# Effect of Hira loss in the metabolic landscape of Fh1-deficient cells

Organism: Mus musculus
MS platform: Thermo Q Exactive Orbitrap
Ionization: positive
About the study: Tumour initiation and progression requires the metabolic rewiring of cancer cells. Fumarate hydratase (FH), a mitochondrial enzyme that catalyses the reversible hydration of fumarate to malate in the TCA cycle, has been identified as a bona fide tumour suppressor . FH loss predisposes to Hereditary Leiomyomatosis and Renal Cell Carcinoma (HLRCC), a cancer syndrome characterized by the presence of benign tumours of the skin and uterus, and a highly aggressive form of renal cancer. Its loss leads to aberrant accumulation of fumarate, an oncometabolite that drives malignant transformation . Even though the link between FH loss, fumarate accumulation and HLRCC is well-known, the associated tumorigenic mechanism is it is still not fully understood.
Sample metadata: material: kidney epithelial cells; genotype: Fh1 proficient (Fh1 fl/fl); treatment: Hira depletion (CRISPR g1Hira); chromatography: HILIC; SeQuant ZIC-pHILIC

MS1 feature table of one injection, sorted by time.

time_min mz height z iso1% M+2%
14.85 299.162 2.2e5 - - -
14.87 714.807 3.2e5 - - -
14.87 830.776 3.1e5 - - -
14.89 183.078 3.3e5 - - -
14.89 830.861 2.8e5 - - -
14.91 621.318 2.5e5 - - -
14.91 212.066 2.5e5 - - -
14.92 212.121 2.1e5 - - -
14.94 831.195 4.1e5 - - -
14.94 210.170 2.3e5 - - -
14.94 422.183 2.2e5 - - -
14.94 220.182 2.1e5 - - -
14.96 252.997 1.1e6 - - -
14.96 195.122 4.0e5 - - -
14.96 193.133 3.2e5 - - -
14.96 70.065 2.7e5 - - -
14.96 175.131 2.6e5 - - -
14.98 116.071 9.6e5 - - -
14.98 823.926 3.5e5 - - -
14.98 175.108 3.3e5 - - -
14.98 714.474 2.6e5 - - -
14.98 84.064 2.6e5 - - -
14.98 180.159 2.4e5 - - -
15.00 597.294 3.3e5 - - -
15.02 197.101 3.2e5 - - -
15.02 70.065 3.0e5 - - -
15.04 176.116 2.2e6 1 7 -
15.04 158.092 7.1e5 - - -
15.04 831.028 4.3e5 - - -
15.04 368.195 2.7e5 - - -
15.04 823.425 2.6e5 3 76 -
15.06 88.076 2.6e6 - - -
15.06 90.091 2.3e6 - - -
15.06 143.081 2.0e6 - - -
15.06 102.128 1.9e6 - - -
15.06 175.127 1.1e6 - - -
15.06 113.071 8.0e5 - - -
15.06 89.071 5.0e5 - - -
15.06 91.054 3.6e5 - - -
15.06 705.794 3.0e5 - - -
